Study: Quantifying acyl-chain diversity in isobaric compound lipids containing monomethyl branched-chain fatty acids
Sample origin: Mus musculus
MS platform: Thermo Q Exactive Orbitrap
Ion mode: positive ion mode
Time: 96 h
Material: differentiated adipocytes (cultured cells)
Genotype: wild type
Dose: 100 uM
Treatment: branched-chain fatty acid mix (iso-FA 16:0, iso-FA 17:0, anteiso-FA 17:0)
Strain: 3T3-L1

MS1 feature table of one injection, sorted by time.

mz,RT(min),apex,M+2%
914.854,27.68,4.4e5,22
577.555,27.70,2.3e6,7
833.795,27.70,7.6e5,20
1002.942,27.70,4.2e5,-
855.777,27.71,1.4e6,20
885.787,27.71,7.2e5,-
1016.957,27.71,3.4e5,25
862.785,27.74,2.5e6,-
794.723,27.74,1.8e6,-
818.723,27.74,1.5e6,-
806.723,27.74,1.5e6,-
874.786,27.74,1.0e6,-
792.707,27.74,9.3e5,-
860.770,27.74,6.7e5,-
780.707,27.74,4.5e5,-
782.722,27.74,3.5e5,-
834.754,27.76,3.3e6,-
808.739,27.76,2.8e6,-
864.800,27.76,2.7e6,-
876.800,27.76,2.2e6,-
810.753,27.76,1.8e6,-
846.754,27.76,1.7e6,-
878.814,27.76,1.6e6,-
796.738,27.76,1.2e6,-
890.815,27.76,1.0e6,-
904.830,27.76,6.1e5,-
732.553,27.76,4.9e5,-
888.800,27.76,3.9e5,-
766.691,27.76,3.4e5,-
778.691,27.76,3.1e5,-
902.816,27.77,3.7e5,-
605.550,27.81,3.1e5,-
911.803,27.83,2.0e6,21
976.927,27.83,9.8e5,21
927.778,27.83,4.0e5,31
829.762,27.84,1.9e6,15
807.780,27.84,1.0e6,19
990.942,27.84,8.0e5,28
962.910,27.84,6.5e5,-
908.899,27.84,4.9e5,20
948.889,27.86,8.9e5,-
1117.010,27.86,3.0e5,40
1090.995,27.92,3.5e5,34
950.910,27.93,1.1e6,29
579.535,27.93,5.7e5,-
549.524,27.93,4.0e5,-
607.566,27.93,3.8e5,-
885.788,27.94,1.8e6,18
964.926,27.94,1.0e6,21
936.894,27.94,7.6e5,21
901.762,27.94,4.8e5,21
902.855,27.94,3.0e5,-
922.873,27.96,1.0e6,14
886.837,27.96,7.3e5,-
862.823,27.96,4.9e5,-
972.895,27.97,1.1e6,-
847.758,27.97,5.5e5,-
920.864,28.00,3.3e6,-
925.819,28.00,3.4e5,-
838.822,28.03,1.1e6,20
894.885,28.03,3.9e5,26
951.836,28.03,3.6e5,22
843.777,28.03,3.6e5,23
824.807,28.05,2.9e6,17
829.762,28.05,9.5e5,-
806.795,28.05,3.9e5,-
824.768,28.06,3.7e6,12
848.770,28.06,3.5e6,-
946.880,28.06,3.0e6,-
864.800,28.06,2.6e6,29
838.783,28.06,2.4e6,11
876.801,28.06,2.1e6,-
862.785,28.06,2.1e6,-
878.815,28.06,1.7e6,-
810.754,28.06,1.4e6,14
835.758,28.06,1.3e6,-
796.738,28.06,9.3e5,13
890.816,28.06,8.9e5,-
818.724,28.06,8.8e5,-
904.831,28.06,6.0e5,-
795.726,28.06,6.0e5,-
523.508,28.06,5.6e5,-
807.727,28.06,4.9e5,-
807.778,28.06,4.5e5,24
832.739,28.06,4.3e5,-
827.710,28.06,4.2e5,-
793.711,28.06,3.8e5,-
902.815,28.06,3.7e5,-
908.901,28.08,3.5e5,26
872.821,28.12,4.2e5,27
894.848,28.13,3.5e6,20
899.804,28.13,3.9e5,31
890.854,28.25,9.4e5,-
1105.010,28.25,3.3e5,41
838.822,28.26,1.1e6,19
843.777,28.26,4.2e5,15
732.553,28.27,4.7e5,-
760.584,28.27,3.6e5,-
853.803,28.30,6.5e5,-
866.811,28.30,5.5e5,-
